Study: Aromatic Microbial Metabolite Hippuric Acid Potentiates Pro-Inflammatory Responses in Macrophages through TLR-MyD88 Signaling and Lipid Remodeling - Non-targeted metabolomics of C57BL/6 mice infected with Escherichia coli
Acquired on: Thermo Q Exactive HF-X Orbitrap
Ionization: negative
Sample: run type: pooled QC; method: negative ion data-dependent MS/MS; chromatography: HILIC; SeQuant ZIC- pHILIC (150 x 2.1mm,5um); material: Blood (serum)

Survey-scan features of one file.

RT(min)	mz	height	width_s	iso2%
0.10	84.0091	1.5e6	13	-
0.11	157.1233	4.9e6	12	-
0.14	115.0764	4.5e6	5	-
0.16	171.1390	2.2e6	5	-
0.21	138.0196	4.5e6	13	-
0.21	87.0452	3.5e6	7	-
0.21	171.1390	2.1e6	15	-
0.23	143.1076	5.0e6	10	-
0.24	112.9856	2.8e6	10	-
0.24	73.0295	2.5e6	13	-
0.24	76.9700	5.7e5	8	-
0.26	115.0764	4.8e6	11	-
0.26	101.0607	4.5e6	16	-
0.26	121.0294	3.9e6	17	-
0.26	129.0921	2.5e6	16	-
0.27	75.0087	1.9e6	20	-
0.29	115.0400	6.2e5	7	-
0.30	163.1128	8.0e5	10	-
0.36	237.1246	2.6e6	14	-
0.36	163.1128	7.6e5	3	-
0.37	112.9856	2.9e6	5	-
0.37	93.0013	7.5e5	4	-
0.39	143.1077	4.9e6	4	-
0.39	138.0196	4.4e6	11	-
0.40	157.1233	4.9e6	19	-
0.40	101.0607	4.5e6	7	-
0.42	87.0451	3.8e6	8	-
0.45	163.1128	7.6e5	5	-
0.46	96.9697	5.6e5	17	-
0.48	101.0607	4.5e6	4	-
0.48	138.0196	4.4e6	4	-
0.48	237.1245	2.5e6	4	-
0.48	171.1390	2.2e6	4	-
0.49	91.0221	5.7e6	25	-
0.49	129.0920	2.4e6	13	-
0.49	76.9700	6.0e5	11	-
0.51	121.0293	3.7e6	4	-
0.51	112.9855	2.9e6	12	-
0.54	73.0295	2.5e6	3	-
0.54	93.0013	8.2e5	9	-
0.54	163.1128	8.1e5	7	-
0.55	101.0607	4.6e6	6	-
0.55	115.0764	4.6e6	11	-
0.55	121.0294	3.9e6	7	-
0.58	143.1076	5.1e6	9	-
0.58	116.9285	2.3e6	10	-
0.59	87.0451	3.7e6	9	-
0.59	237.1245	2.4e6	9	-
0.59	75.0087	1.9e6	13	-
0.61	84.0091	1.7e6	40	-
0.61	76.9700	6.2e5	8	-
0.62	157.1233	5.0e6	9	-
0.62	171.1390	2.2e6	9	-
0.62	194.9058	1.9e6	8	-
0.64	138.0196	4.4e6	9	-
0.64	73.0295	2.5e6	11	-
0.64	89.0244	1.4e6	39	-
0.65	112.9856	3.0e6	7	-
0.67	91.0221	5.6e6	6	-
0.67	157.1233	4.7e6	5	-
0.67	121.0294	3.8e6	4	-
0.70	116.9285	5.3e6	7	-
0.74	91.0221	5.9e6	4	-
0.74	101.0607	4.7e6	17	-
0.75	75.0087	1.9e6	6	-
0.77	143.9155	8.5e5	10	-
0.78	157.1234	5.1e6	12	-
0.78	138.0196	4.5e6	10	-
0.78	121.0294	3.9e6	6	-
0.78	129.0921	2.5e6	16	-
0.80	87.0451	3.9e6	27	-
0.80	112.9856	3.0e6	6	-
0.80	73.0295	2.4e6	6	-
0.80	85.0295	8.4e5	39	-
0.81	163.1129	8.7e5	22	-
0.83	87.0452	3.4e6	7	-
0.83	76.9701	6.2e5	11	-
0.84	143.9156	1.3e6	15	-
0.84	135.9450	9.9e5	20	-
0.86	95.9801	5.6e5	43	-
0.89	115.0765	4.8e6	10	-
0.89	216.8539	1.6e6	7	-
0.90	171.1391	2.3e6	20	-
0.91	194.9059	5.4e6	16	-
0.91	143.1077	5.1e6	17	-
0.93	101.0608	4.8e6	11	-
0.93	129.0921	2.5e6	3	-
0.93	117.9287	2.1e6	10	-
0.93	272.8834	1.5e6	28	-
0.93	195.9059	7.7e5	29	-
0.94	91.0221	6.0e6	14	-
0.94	121.0294	4.1e6	14	-
0.94	112.9856	3.0e6	7	-
0.96	216.8538	2.5e6	4	-
0.96	75.0087	1.9e6	17	-
0.96	85.0295	9.6e5	14	-
0.97	143.1077	5.0e6	7	-
0.97	138.0196	4.6e6	11	-
1.00	112.9856	3.0e6	4	-
1.00	135.9450	1.2e6	10	-
1.02	117.9286	2.7e6	5	-
1.02	129.0921	2.6e6	5	-
1.02	137.9405	4.8e5	80	-
1.03	157.1233	5.0e6	7	-
1.06	115.0764	4.9e6	12	-
1.07	101.0607	4.7e6	10	-
1.07	129.0920	2.3e6	3	-
1.09	84.0091	1.6e6	14	-
1.09	107.9232	5.1e5	8	-
1.10	157.1234	5.3e6	9	-
1.10	101.0608	4.8e6	4	-
1.10	121.0295	4.1e6	11	-
1.12	135.9450	1.2e6	16	-
1.13	216.8539	4.5e6	15	-
1.13	117.9286	3.4e6	11	-
1.13	294.8312	1.9e6	13	6
1.13	217.8540	1.0e6	17	-
1.13	214.8595	5.0e5	14	-
1.15	75.0087	2.0e6	54	-
1.15	316.7791	5.4e5	12	-
1.15	308.0176	5.2e5	8	-
1.16	138.0196	4.6e6	37	-
1.16	309.0163	9.2e5	9	-
1.16	310.0148	4.2e5	7	-
1.19	205.8952	4.5e5	17	-
1.21	280.2407	2.3e6	4	-
1.21	302.2254	1.0e6	5	-
1.22	278.2256	6.5e6	7	-
1.22	279.7350	2.2e6	7	-
1.22	557.4582	1.5e6	7	-
1.22	296.2358	1.1e6	7	-
1.22	274.1944	8.6e5	4	-
1.22	290.2252	6.2e5	5	-
1.22	261.1863	5.9e5	3	-
1.22	555.4425	5.4e5	7	-
1.22	226.1940	4.1e5	3	-
1.24	465.3048	6.6e6	7	5
1.24	266.2255	4.2e6	7	-
1.24	288.2384	3.2e6	6	-
1.24	265.2175	2.5e6	12	-
1.24	264.2096	2.0e6	7	-
1.24	236.1784	1.7e6	6	-
1.24	289.2463	1.5e6	6	-
1.24	559.4741	1.4e6	7	-
1.24	252.2098	1.4e6	6	-
1.24	309.1743	1.1e6	7	-
1.24	274.2232	1.1e6	6	-
1.24	286.2228	9.4e5	5	-
1.24	262.1939	7.5e5	5	-
1.24	251.7037	7.5e5	7	-
1.24	218.1783	6.9e5	13	-
1.24	353.2006	6.9e5	6	-
1.24	503.4114	6.6e5	8	-
1.24	276.2098	6.0e5	6	-
1.24	273.2152	5.5e5	6	-
1.24	529.4271	5.2e5	7	-
1.24	263.7037	4.1e5	5	-
1.24	253.7192	4.0e5	5	-
1.25	333.2567	6.4e6	7	-
1.25	325.1845	4.1e6	8	-
1.25	311.1688	3.6e6	7	-
1.25	250.1942	2.6e6	7	-
1.25	287.2304	2.5e6	7	-
1.25	473.2831	2.0e6	6	-
1.25	238.1941	1.9e6	8	-
1.25	339.1999	1.6e6	7	-
1.25	449.3643	1.4e6	8	-
1.25	501.3957	1.3e6	6	-
1.25	260.2069	1.3e6	10	-
1.25	533.4583	1.2e6	10	-
1.25	275.2310	1.1e6	11	-
1.25	289.7478	9.7e5	5	-
1.25	267.7348	9.5e5	6	-
1.25	277.7194	9.5e5	7	-
1.25	475.3796	9.4e5	5	-
1.25	293.1799	9.3e5	7	-
1.25	275.7323	8.2e5	5	-
1.25	477.3952	7.0e5	10	-
1.25	736.5210	6.8e5	4	-
1.25	577.4846	6.7e5	8	-
1.25	225.6879	6.5e5	2	-
1.25	258.1916	6.4e5	3	-
1.25	531.4428	6.1e5	11	-
1.25	627.5005	5.8e5	5	-
1.25	276.2388	5.4e5	4	-
1.25	268.2410	5.0e5	5	-
1.25	361.2025	4.4e5	3	-
1.25	479.4112	4.1e5	3	-
1.26	885.5525	3.4e6	6	-
1.26	224.1783	2.5e6	7	-
1.26	237.1864	2.3e6	10	-
1.26	513.2758	2.2e6	8	-
1.26	311.2957	1.7e6	9	-
1.26	297.1530	1.6e6	7	-
1.26	259.1993	1.3e6	5	-
1.26	210.1627	1.2e6	5	-
1.26	223.6724	1.2e6	5	-
1.26	447.3485	1.1e6	8	-
1.26	561.4897	1.0e6	12	-
1.26	445.3330	9.7e5	9	-
1.26	473.3640	9.5e5	6	-
1.26	341.2701	8.8e5	10	-
1.26	231.1680	8.5e5	10	-
1.26	365.3428	8.2e5	5	-
1.26	433.1819	7.3e5	5	-
1.26	248.1782	5.8e5	5	-
1.26	499.3799	5.8e5	5	-
1.26	451.3796	5.6e5	5	-
1.26	883.5361	5.3e5	5	-
1.26	465.3590	5.0e5	7	-
1.26	353.3427	4.4e5	3	-
1.27	281.2559	4.6e6	9	-
1.27	255.2396	4.3e6	10	-
1.27	279.2406	4.0e6	10	-
1.27	291.1245	3.7e6	8	-
1.27	222.1628	2.1e6	9	-
1.27	233.1839	1.8e6	5	-
1.27	281.2099	1.6e6	5	-
1.27	344.1538	1.4e6	6	-
1.27	357.2804	1.0e6	9	-
1.27	263.2019	1.0e6	9	-
1.27	232.1759	1.0e6	9	-
1.27	857.5206	8.3e5	7	-
1.27	583.2574	6.1e5	7	-
1.29	331.2646	3.6e6	9	-
1.29	279.8811	3.2e6	7	-
1.29	282.6263	3.1e6	7	-
1.29	256.4239	2.6e6	8	-
1.29	254.0507	2.4e6	8	-
1.29	280.5962	2.4e6	8	-
1.29	277.8804	2.3e6	7	-
1.29	297.2799	2.1e6	6	-
1.29	70.8175	1.9e6	8	-
1.29	345.2438	1.8e6	7	-
1.29	81.8092	1.2e6	8	-
1.29	81.8100	1.1e6	7	-
1.29	335.0597	1.0e6	4	-
1.29	349.2751	1.0e6	10	-
1.29	312.1724	1.0e6	5	-
1.29	379.1584	9.3e5	8	-
1.29	281.8821	8.8e5	8	-
1.29	315.2330	8.7e5	5	-
1.29	325.2177	8.6e5	7	-
1.29	75.8098	7.9e5	6	-
1.29	284.6571	7.1e5	5	-
1.29	71.0678	5.8e5	5	-
1.29	419.3171	5.6e5	9	-
1.30	69.8098	6.1e6	8	-
1.30	295.2642	3.4e6	8	-
1.30	321.2436	2.9e6	6	-
1.30	70.8169	2.3e6	8	-
1.30	239.2018	1.7e6	10	-
1.30	70.5639	1.6e6	8	-
1.30	355.2644	1.4e6	8	-
1.30	70.5645	1.3e6	9	-
1.30	70.0600	1.2e6	7	-
1.30	212.1784	9.9e5	10	-
1.30	70.0607	9.8e5	8	-
1.30	347.2592	9.4e5	7	-
1.30	246.1917	8.0e5	7	-
1.30	301.0153	7.6e5	5	-
1.30	537.4898	7.3e5	9	-
1.30	196.1470	6.9e5	7	-
1.30	425.3642	6.2e5	7	-
1.30	128.0353	5.5e5	6	-
1.31	69.8092	6.5e6	7	-
1.31	297.2436	5.2e6	9	-
1.31	275.2022	3.8e6	6	-
1.31	195.1391	2.1e6	10	-
1.31	209.1548	1.9e6	8	-
1.31	291.6263	1.8e6	7	-
1.31	535.4739	1.4e6	5	-
1.31	282.2429	1.4e6	6	-
1.31	381.1745	1.2e6	7	-
1.31	66.9431	8.6e5	7	-
1.31	337.3116	8.1e5	10	-
1.31	75.8092	7.7e5	6	-
1.31	265.1448	7.5e5	7	-
1.31	69.3053	7.5e5	9	-
1.31	69.3059	7.1e5	9	-
1.31	265.1810	5.5e5	7	-
1.31	79.8081	5.3e5	4	-
1.33	295.2281	4.6e6	8	-
1.33	269.2128	4.4e6	7	-
1.33	249.1864	3.6e6	7	-
1.33	299.2592	2.6e6	9	-
1.33	279.2450	1.8e6	8	-
1.33	243.1968	1.6e6	14	-
1.33	281.2864	1.6e6	8	-
1.33	293.2126	1.6e6	8	-
1.33	247.1707	1.5e6	8	-
1.33	301.2388	1.0e6	6	-
1.33	391.2857	7.6e5	8	-
1.33	66.7084	7.0e5	6	-
1.33	535.2666	5.9e5	10	-
1.34	237.1498	6.2e6	6	-
1.34	213.1861	2.4e6	6	-
1.34	211.1705	2.3e6	7	-
1.34	267.1969	1.9e6	9	-
1.34	335.2231	1.7e6	7	-
1.34	215.1653	1.7e6	6	-
1.34	293.1760	1.6e6	6	-
1.34	251.1293	1.4e6	10	-
1.34	221.1549	1.3e6	10	-
1.34	248.0803	1.1e6	6	-
1.34	281.2887	1.0e6	9	-
1.34	223.1343	9.6e5	7	-
1.35	157.1234	5.9e6	10	-
1.35	271.2283	4.7e6	10	-
1.35	163.1129	1.1e6	60	-
1.35	327.2543	1.1e6	10	-
1.35	255.1975	1.0e6	9	-
1.35	361.2388	8.0e5	4	-
1.35	266.1400	7.7e5	5	-
1.35	283.1913	7.0e5	7	-
1.35	283.2281	6.9e5	10	-
1.35	255.2503	5.1e5	4	-
1.37	197.1549	5.6e6	7	-
1.37	213.1498	3.1e6	6	-
1.37	209.1185	1.6e6	6	-
1.37	185.1548	1.6e6	5	-
1.37	496.2745	1.3e6	8	-
1.37	185.1184	1.1e6	22	-
1.37	712.4279	4.5e5	3	-
1.37	173.8589	4.3e5	4	-
1.38	347.2105	5.8e6	6	-
1.38	171.1391	5.4e6	20	-
1.38	313.2388	2.2e6	8	-
1.38	240.0595	1.8e6	16	-
1.38	224.0281	1.3e6	19	-
1.38	183.1391	1.2e6	10	-
1.38	167.0378	1.1e6	4	-
1.38	77.2715	9.0e5	5	-
1.38	377.1609	8.4e5	4	-
1.38	77.2722	7.3e5	5	-
1.38	240.1607	7.1e5	4	-
1.38	298.0468	6.5e5	6	-
1.38	337.2389	6.3e5	9	-
1.38	233.1837	5.1e5	11	-
1.38	296.2360	4.9e5	8	-
1.38	211.1341	4.8e5	29	-
1.40	313.0788	5.6e6	9	-
1.40	149.0095	2.2e6	7	-
1.40	166.0405	1.7e6	6	-
1.40	314.0783	1.0e6	11	-
1.40	315.0758	7.0e5	7	-
1.40	300.0260	6.7e5	23	-
1.40	353.2337	5.6e5	10	-
1.41	297.0474	3.1e6	14	-
1.41	253.1449	2.7e6	7	-
1.41	187.1341	1.9e6	7	-
1.41	169.1235	1.8e6	7	-
1.41	291.1967	1.6e6	9	-
1.41	371.0662	1.5e6	7	-
1.41	221.0822	9.7e5	6	-
1.41	429.3015	6.2e5	12	-
1.41	581.0508	4.8e5	6	-
1.41	431.0330	4.7e5	11	-
1.41	359.1871	4.5e5	7	-
1.42	373.0455	4.0e6	16	17
1.42	866.5578	2.8e6	18	-
1.42	447.0645	2.2e6	7	26
1.42	156.1156	1.3e6	7	-
1.42	419.2937	1.3e6	7	-
1.42	179.0914	6.6e5	7	-
1.42	309.1745	5.5e5	6	-
1.42	521.0836	4.8e5	5	-
1.42	319.0262	4.5e5	6	-
1.42	892.5734	4.0e5	6	-
1.43	187.0071	4.8e6	2	-
1.43	374.2452	2.7e6	7	-
1.43	255.2269	2.2e6	9	-
1.43	844.5735	1.1e6	20	-
1.43	301.0155	9.4e5	7	-
1.43	349.2387	8.4e5	10	-
1.43	507.0311	8.1e5	11	-
1.43	357.0142	7.8e5	15	-
1.43	239.1403	7.2e5	37	-
1.43	894.5884	4.6e5	15	-
1.43	173.1183	4.1e5	12	-
1.43	279.2059	4.0e5	7	-
1.43	816.5420	4.0e5	18	-
1.45	155.1078	3.2e6	6	-
1.45	311.2231	1.7e6	19	-
1.45	449.3043	8.2e5	13	-
1.45	167.1078	6.7e5	4	-
1.45	756.5561	4.8e5	21	-
1.45	236.1784	4.6e5	9	-
1.45	840.5412	4.5e5	15	-
1.45	281.1764	4.4e5	7	-
1.45	196.1469	3.8e5	9	-
1.46	818.5576	6.4e6	19	-
1.46	842.5577	2.0e6	18	-
1.46	279.1240	1.3e6	6	-
1.46	200.1293	1.2e6	6	-
1.46	473.2831	7.6e5	11	-
1.46	433.0123	7.3e5	15	-
1.46	698.4881	5.5e5	19	-
1.46	199.1341	4.1e5	24	-
1.48	846.5889	2.2e6	20	-
